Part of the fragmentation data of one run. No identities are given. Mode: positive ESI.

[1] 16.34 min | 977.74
# 5-20%
577.51	595.61	657.62	707.58	923.65
# 20-50%
603.57	941.79
# 50-100%
621.52	639.61	959.70

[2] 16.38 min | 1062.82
# 0-5%
461.45	639.59	941.69
# 5-20%
657.46	959.76
# 20-50%
995.61
# 50-100%
977.69	1044.72

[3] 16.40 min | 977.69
# 5-20%
577.58	585.52	595.61	603.64	923.81
# 20-50%
621.60	657.66	941.72
# 50-100%
639.53	959.78

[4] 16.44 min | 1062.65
# 0-5%
461.40	639.61	941.73
# 5-20%
657.50	959.71	995.02	995.70
# 50-100%
977.66	1044.59

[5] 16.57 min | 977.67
# 5-20%
577.60	585.66	595.59	657.58	923.85
# 20-50%
603.47	941.73
# 50-100%
621.63	639.53	959.82

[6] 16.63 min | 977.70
# 5-20%
577.54	595.64	603.63	707.63	923.79
# 20-50%
657.59	941.63
# 50-100%
621.61	639.60	959.70

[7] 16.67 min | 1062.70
# 0-5%
449.35	461.41	639.62	941.82
# 5-20%
657.46	959.75
# 20-50%
995.73
# 50-100%
977.69	1044.66

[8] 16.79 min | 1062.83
# 0-5%
461.35	639.47	941.73
# 5-20%
657.53	959.75
# 20-50%
995.61
# 50-100%
977.69	1044.68

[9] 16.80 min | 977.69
# 5-20%
497.47	577.61	595.62	657.54	923.74
# 20-50%
603.44	621.61	941.75
# 50-100%
639.59	959.79

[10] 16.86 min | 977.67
# 5-20%
497.31	577.53	595.62	923.71
# 20-50%
603.66	657.57	941.83
# 50-100%
621.61	639.62	959.82

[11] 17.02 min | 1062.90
# 0-5%
461.41	639.52	941.65
# 5-20%
657.51	959.69
# 20-50%
995.58
# 50-100%
977.68	1044.68

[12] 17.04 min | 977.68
# 5-20%
497.48	577.45	595.59	657.67	923.81
# 20-50%
603.51	941.74
# 50-100%
621.56	639.53	959.73

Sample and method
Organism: Celastrus orbiculatus
Instrument: Thermo LTQ
Dataset: 20200424 Celastrace orbiculatus CBNU
